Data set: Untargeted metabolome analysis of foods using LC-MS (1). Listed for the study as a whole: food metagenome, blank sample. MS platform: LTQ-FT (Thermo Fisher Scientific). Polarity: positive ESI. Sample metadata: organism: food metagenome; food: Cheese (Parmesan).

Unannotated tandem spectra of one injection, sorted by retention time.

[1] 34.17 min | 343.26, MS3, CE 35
mz,Relative
326.165,100
325.114,6
315.358,15
308.297,7
307.067,2
282.428,2
280.025,2
244.191,9
226.113,2
214.051,47
197.050,13

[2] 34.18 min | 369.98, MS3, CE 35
mz,Relative
364.352,1
362.290,2
361.189,100
356.382,6
355.764,10
352.122,5
351.100,1
347.814,4
346.960,17
345.307,2
337.708,3
321.344,19
296.417,7
264.235,8
263.120,96
226.327,5
209.021,5

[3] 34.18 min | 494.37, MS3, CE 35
mz,Relative
478.387,8
477.477,43
476.528,46
466.416,50
459.586,6
458.352,14
449.391,100
448.361,6
397.235,33
388.494,5
381.245,4
379.366,9
363.363,16
346.401,13
345.770,8
339.343,12
318.205,5
284.294,4

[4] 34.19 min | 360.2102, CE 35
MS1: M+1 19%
mz,Relative
343.247,2
342.059,100
325.297,1
324.040,6
301.355,1
300.325,2
271.161,2
247.251,41
243.034,33
229.141,8
225.002,5
215.154,2
212.123,2
187.154,2
117.991,7

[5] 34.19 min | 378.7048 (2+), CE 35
mz,Relative
609.601,3
514.311,3
513.384,9
495.402,12
494.380,54
477.368,4
476.314,6
449.323,2
370.918,11
369.981,100
355.891,14
347.030,4
321.338,19
312.616,2
305.358,7
263.152,32
261.128,9
226.177,3

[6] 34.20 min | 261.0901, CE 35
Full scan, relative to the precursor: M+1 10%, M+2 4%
mz,Relative
243.999,2
242.976,100
214.968,42
213.138,30
166.985,12
149.896,8
132.072,2
130.028,1

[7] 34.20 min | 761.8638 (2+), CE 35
mz,Relative
1279.551,21
1231.578,41
1213.663,8
1131.043,14
1069.669,58
937.711,12
928.690,6
866.561,100
848.580,22
743.650,20
715.362,9
680.653,10
671.928,8
657.300,36
607.552,46
496.584,6
352.019,8
314.321,10

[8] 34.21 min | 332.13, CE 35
mz,Relative
325.869,4
323.193,3
317.911,3
314.181,41
297.131,2
296.196,1
286.193,7
261.116,3
219.181,2
217.185,9
215.100,5
201.168,3
199.237,1
182.908,2
150.024,100
133.027,11
129.097,3
103.973,1

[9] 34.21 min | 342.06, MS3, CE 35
mz,Relative
325.252,4
324.143,96
314.398,2
296.228,11
225.062,21
211.325,3
197.281,5
117.960,100

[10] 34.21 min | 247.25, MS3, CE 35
mz,Relative
230.178,18
229.205,50
213.140,21
212.126,23
205.267,10
188.131,71
187.004,100
185.161,4
175.112,87
169.073,10
167.147,3
158.082,3
127.227,2
117.810,5
115.926,10
115.077,7
114.001,32
112.769,9

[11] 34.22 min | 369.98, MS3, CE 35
mz,Relative
364.459,3
361.876,26
361.151,100
355.926,27
352.378,7
347.599,8
346.870,22
337.759,5
322.591,6
321.391,57
312.354,4
296.443,19
287.251,5
269.305,5
264.204,9
263.193,85
209.069,4
166.115,7

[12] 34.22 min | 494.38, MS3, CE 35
mz,Relative
477.379,63
476.393,32
467.501,3
466.345,29
459.474,3
458.285,6
450.536,5
449.401,100
422.526,5
398.505,3
397.343,20
381.420,8
379.414,8
364.271,3
363.267,9
346.181,15
339.339,12
251.210,9

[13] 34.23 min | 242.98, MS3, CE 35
mz,Relative
215.062,100
195.106,72
167.020,61
133.054,1
128.959,4
127.397,2

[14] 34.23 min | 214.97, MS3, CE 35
mz,Relative
197.834,1
167.105,100
132.072,2

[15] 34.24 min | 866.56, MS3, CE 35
mz,Relative
848.799,100
801.267,23
751.383,53
733.839,30
716.387,88
612.255,42
587.544,84

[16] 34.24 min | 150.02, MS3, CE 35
mz,Relative
132.934,100
103.870,25
101.943,3

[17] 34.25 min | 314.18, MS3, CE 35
mz,Relative
296.058,59
286.110,100
270.416,16
248.126,15
243.285,66
242.130,9
237.528,74
225.375,21
185.274,31
183.147,65
164.818,10
103.946,25

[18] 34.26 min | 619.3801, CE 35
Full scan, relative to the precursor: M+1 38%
mz,Relative
602.387,4
601.282,8
600.605,1
522.482,2
456.551,2
438.272,5
420.444,2
392.235,39
341.256,100
324.343,8
323.233,42
313.338,9
306.212,10
279.248,29
228.183,1
211.156,2
210.154,9
197.141,5

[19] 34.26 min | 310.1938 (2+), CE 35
mz,Relative
439.286,2
438.332,67
420.389,3
392.298,10
341.321,100
324.399,3
323.325,5
301.755,6
301.096,12
293.072,2
292.118,2
287.241,19
279.132,85
228.144,2
219.530,2
196.912,2
182.055,18
135.971,13

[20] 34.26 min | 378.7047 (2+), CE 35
mz,Relative
513.377,8
496.369,3
495.331,12
494.362,46
477.375,5
476.423,4
449.319,3
370.924,10
370.040,100
361.115,4
355.919,7
321.284,10
313.382,2
305.280,6
264.100,5
263.083,30
244.132,2
226.117,4

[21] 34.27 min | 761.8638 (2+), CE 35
mz,Relative
1407.571,19
1231.834,46
1069.631,19
866.622,44
848.420,44
751.602,15
745.901,51
743.329,21
739.764,30
704.192,25
671.805,40
656.991,28
607.254,100
579.367,15
535.433,44
526.304,31
495.107,25
274.055,26

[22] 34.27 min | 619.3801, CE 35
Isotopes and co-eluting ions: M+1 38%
mz,Relative
602.528,4
601.326,3
439.482,2
438.259,5
393.287,8
392.260,33
342.375,19
341.279,100
324.401,16
323.272,34
313.268,7
307.306,2
306.352,10
280.134,3
279.205,23
278.256,3
210.153,6
197.170,6

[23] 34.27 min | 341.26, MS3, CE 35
mz,Relative
324.319,3
323.277,100
313.380,2
270.013,1
228.212,2
210.214,34
197.253,5

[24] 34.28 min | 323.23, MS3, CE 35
mz,Relative
306.367,100
278.057,2
251.758,3
250.352,2
222.350,1
212.286,1
207.318,2
181.264,1

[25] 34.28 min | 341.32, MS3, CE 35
mz,Relative
324.374,17
323.288,100
313.567,3
306.232,1
297.401,1
213.941,2
210.199,21
197.135,15
103.100,1

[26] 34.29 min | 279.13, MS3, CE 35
mz,Relative
261.345,28
233.227,71
182.116,100

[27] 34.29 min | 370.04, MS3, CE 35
mz,Relative
361.854,39
361.142,80
355.857,27
352.357,4
346.975,26
345.425,3
337.824,4
322.389,2
321.327,25
313.352,3
312.721,9
305.246,2
296.615,7
264.191,14
263.209,100
234.397,2
226.040,3
209.518,4

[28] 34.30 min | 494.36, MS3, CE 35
mz,Relative
478.500,4
477.353,61
476.282,32
466.341,52
458.602,7
450.422,4
449.338,100
422.465,7
397.381,32
379.350,9
364.387,6
363.228,19
346.231,15
339.266,6
336.143,4
335.318,5
318.428,3
251.136,7

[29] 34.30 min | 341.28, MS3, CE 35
mz,Relative
324.331,7
323.291,100
313.046,2
228.067,3
210.104,39
197.023,3
193.265,1
100.820,1

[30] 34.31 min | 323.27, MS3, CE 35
mz,Relative
306.850,1
306.211,100
295.573,2
254.063,1
249.935,1
210.315,2
138.180,2

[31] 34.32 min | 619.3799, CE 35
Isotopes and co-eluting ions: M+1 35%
mz,Relative
602.289,3
601.437,2
564.409,2
438.425,4
420.432,4
392.323,40
341.368,100
324.374,5
323.340,44
313.333,12
279.201,29
228.217,1
211.100,2
210.242,5
207.217,1
197.046,5

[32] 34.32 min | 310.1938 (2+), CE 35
mz,Relative
438.354,76
420.615,2
392.291,11
341.258,100
324.260,2
323.356,7
301.786,3
301.090,17
292.791,2
291.942,1
287.984,1
287.179,16
279.182,92
264.019,1
228.185,4
219.501,2
182.031,17
136.085,12

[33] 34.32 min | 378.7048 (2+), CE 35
mz,Relative
609.425,3
514.435,2
513.356,11
495.385,16
494.392,55
477.329,6
476.313,6
370.843,16
370.044,100
361.122,5
356.057,13
321.414,15
312.711,4
305.917,3
305.282,7
264.250,6
263.127,35
226.157,4

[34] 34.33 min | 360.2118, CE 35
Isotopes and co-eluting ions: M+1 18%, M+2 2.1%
mz,Relative
343.105,100
342.126,28
325.169,6
324.239,1
248.233,5
247.149,19
244.064,18
243.041,15
230.242,1
229.141,3
226.001,3
224.969,3
215.221,1
187.103,1
119.029,4
118.018,6

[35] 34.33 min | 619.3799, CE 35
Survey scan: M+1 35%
mz,Relative
603.412,2
602.449,4
601.458,3
438.304,6
420.501,2
393.188,11
392.242,38
342.349,18
341.266,100
324.338,17
323.294,40
313.236,6
306.355,9
280.281,5
279.161,27
211.032,2
210.156,3
197.213,5

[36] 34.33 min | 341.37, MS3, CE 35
mz,Relative
324.291,7
323.260,100
313.379,5
295.932,1
228.263,2
210.181,32
197.179,10
181.157,1
137.994,1

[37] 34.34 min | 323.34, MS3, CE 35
mz,Relative
306.302,100
254.105,2
250.200,2
222.109,3
195.153,2
180.533,2
162.754,10

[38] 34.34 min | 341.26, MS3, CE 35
mz,Relative
324.324,18
323.318,100
313.386,3
228.113,3
212.793,2
210.156,19
197.166,7

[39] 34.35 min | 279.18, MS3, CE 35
mz,Relative
276.703,15
261.239,47
233.198,59
182.025,100

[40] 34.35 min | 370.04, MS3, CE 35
mz,Relative
364.291,2
362.573,3
361.929,15
361.083,64
356.525,7
355.829,13
346.937,20
340.045,1
339.231,3
322.121,7
321.213,33
312.240,4
296.556,12
287.252,2
264.196,4
263.204,100
166.029,1
120.069,4

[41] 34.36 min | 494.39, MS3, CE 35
mz,Relative
478.341,4
477.354,52
476.310,44
466.425,35
459.375,16
458.292,8
450.363,9
449.287,100
422.550,5
397.221,32
389.198,4
381.243,7
379.401,17
363.233,21
358.267,4
357.204,7
346.180,17
339.337,13

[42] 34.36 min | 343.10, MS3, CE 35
mz,Relative
325.060,100
301.040,3
297.073,9
244.241,4
231.252,2
226.130,16
225.249,6
171.170,3
119.045,52
117.960,73

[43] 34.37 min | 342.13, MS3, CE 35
mz,Relative
324.049,88
314.119,8
296.224,7
279.987,3
225.060,19
197.011,2
117.979,100
92.823,2

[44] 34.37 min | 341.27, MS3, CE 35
mz,Relative
324.376,5
323.347,100
313.460,4
306.350,2
210.223,43
197.002,6

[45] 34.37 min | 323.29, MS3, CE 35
mz,Relative
306.864,9
306.249,100
278.167,9
221.976,4
212.042,6
210.133,4
191.792,5

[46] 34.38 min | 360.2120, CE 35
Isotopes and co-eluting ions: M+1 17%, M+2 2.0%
mz,Relative
343.117,100
342.144,67
325.181,5
324.279,4
297.206,1
271.163,1
248.195,4
247.125,19
244.042,23
243.041,27
229.226,3
225.991,3
224.952,2
216.197,1
215.205,2
118.997,3
117.963,10

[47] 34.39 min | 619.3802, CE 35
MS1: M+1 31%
mz,Relative
603.437,2
601.527,6
584.354,2
456.192,2
438.179,2
420.383,5
392.200,32
382.235,2
375.432,1
341.381,100
324.311,8
323.361,45
313.370,8
306.174,11
279.172,36
211.252,2
209.890,5
197.192,4

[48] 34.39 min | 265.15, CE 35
mz,Relative
248.156,5
247.033,20
219.130,38
119.924,100
118.028,2

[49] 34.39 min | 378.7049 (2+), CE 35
mz,Relative
609.441,3
513.344,8
495.443,10
494.383,51
477.383,4
476.378,5
370.885,13
369.984,100
361.127,5
356.880,3
355.888,11
321.377,14
312.823,3
305.359,11
296.371,3
264.207,4
263.145,28
226.062,4

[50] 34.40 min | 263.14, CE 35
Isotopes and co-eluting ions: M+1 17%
mz,Relative
246.017,11
244.922,44
235.175,1
217.132,100
215.072,8
213.093,1
202.213,3
188.091,3
176.010,1
173.811,1
166.070,67
150.064,4
134.135,2
132.028,2
115.898,9
104.020,40
86.013,2

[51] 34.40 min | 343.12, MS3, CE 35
mz,Relative
325.136,100
297.222,10
226.012,22
224.918,14
219.665,5
211.818,1
198.321,2
197.201,1
118.965,32
118.000,80

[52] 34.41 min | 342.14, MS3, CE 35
mz,Relative
325.371,3
324.191,81
314.376,5
296.280,9
225.054,24
197.152,4
117.958,100

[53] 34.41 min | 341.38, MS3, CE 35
mz,Relative
324.203,17
323.302,100
313.394,3
228.081,6
210.198,58
197.382,9
181.261,7
167.356,4

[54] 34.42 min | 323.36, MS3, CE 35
mz,Relative
306.367,100
295.509,1
224.466,2
195.257,2

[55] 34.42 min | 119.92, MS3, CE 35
mz,Relative
102.887,57
93.138,100

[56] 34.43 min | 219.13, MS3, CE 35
mz,Relative
190.998,3
174.209,6
119.988,100
99.893,2
71.924,1

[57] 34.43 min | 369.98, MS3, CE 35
mz,Relative
361.462,64
360.734,38
356.487,4
355.799,4
347.920,5
346.940,20
322.125,5
321.330,23
296.409,9
287.433,5
265.640,3
264.182,17
263.111,100
251.031,3
227.170,3
209.169,4
166.127,4
120.046,6

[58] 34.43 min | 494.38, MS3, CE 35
mz,Relative
477.347,69
476.367,25
466.360,50
459.277,4
458.400,10
449.349,100
422.217,5
397.420,24
381.312,9
379.293,14
364.110,4
363.179,12
357.502,3
346.261,14
339.354,10
335.348,3
318.291,3
251.104,4

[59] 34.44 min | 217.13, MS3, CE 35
mz,Relative
172.206,23
169.144,22
119.910,25
118.624,10
69.877,100

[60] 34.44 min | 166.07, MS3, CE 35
mz,Relative
148.959,5
147.744,9
119.942,100
102.644,7
76.158,11

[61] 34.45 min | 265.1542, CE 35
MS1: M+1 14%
mz,Relative
248.138,4
247.039,19
219.105,48
119.947,100
118.052,2

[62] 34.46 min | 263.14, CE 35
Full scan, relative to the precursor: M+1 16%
mz,Relative
246.109,23
245.135,47
235.068,3
221.272,2
219.176,7
218.101,2
217.140,91
215.158,11
198.987,2
197.254,3
191.165,11
184.199,3
165.966,100
150.070,5
148.809,2
120.095,3
115.971,9
103.957,49

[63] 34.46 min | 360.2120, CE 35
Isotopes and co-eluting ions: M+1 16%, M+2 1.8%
mz,Relative
343.112,100
342.075,23
325.220,5
247.209,10
244.131,21
243.025,16
229.174,2
226.009,3
225.117,4
119.051,3
117.957,5

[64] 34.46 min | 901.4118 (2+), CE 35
mz,Relative
1797.941,20
1765.209,91
1762.185,34
1756.552,25
1730.457,19
1613.449,20
1563.109,100
1540.805,16
1510.640,14
1348.771,50
1219.610,22
1057.279,48
884.441,19
883.412,16
784.882,23
657.098,17
524.505,23
274.060,19

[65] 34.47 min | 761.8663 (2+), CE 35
mz,Relative
1231.698,87
1069.749,67
866.626,80
848.544,53
792.907,21
697.416,10
680.884,30
675.682,13
657.280,32
608.811,13
607.455,100
538.029,13
535.129,15
526.538,16
512.736,30
503.377,9
500.164,8
292.005,14

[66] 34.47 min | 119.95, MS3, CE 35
mz,Relative
103.185,100
92.849,69

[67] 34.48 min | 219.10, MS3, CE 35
mz,Relative
174.141,11
119.939,100
99.950,2
71.973,4

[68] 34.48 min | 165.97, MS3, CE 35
mz,Relative
148.917,16
119.920,100
61.658,14

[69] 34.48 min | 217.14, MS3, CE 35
mz,Relative
173.192,37
171.917,100
169.034,15
120.174,13
103.943,31
69.891,60

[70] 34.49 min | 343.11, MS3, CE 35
mz,Relative
325.047,100
300.191,1
299.379,2
297.229,13
243.526,2
225.952,29
198.270,6
170.242,2
119.054,48
118.021,63

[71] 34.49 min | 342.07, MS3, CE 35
mz,Relative
324.204,100
295.748,17
225.109,62
117.893,33

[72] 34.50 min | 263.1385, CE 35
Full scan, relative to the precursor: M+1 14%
mz,Relative
254.265,1
246.104,23
245.131,40
236.295,1
234.872,5
217.215,100
216.107,2
215.150,14
188.038,3
186.797,1
166.042,86
150.009,2
131.838,6
120.032,4
117.951,1
115.974,13
103.992,77

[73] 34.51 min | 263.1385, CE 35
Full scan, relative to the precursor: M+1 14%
mz,Relative
248.048,5
247.025,17
219.134,46
120.018,100
118.033,3

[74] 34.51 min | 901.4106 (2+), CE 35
mz,Relative
1800.976,100
1799.501,20
1793.657,73
1765.551,29
1745.181,26
1724.465,14
1713.106,23
1701.748,11
1510.739,11
1350.587,11
1057.649,60
948.250,8
812.858,20
717.954,14
658.104,12
541.054,11
471.229,22
427.774,22
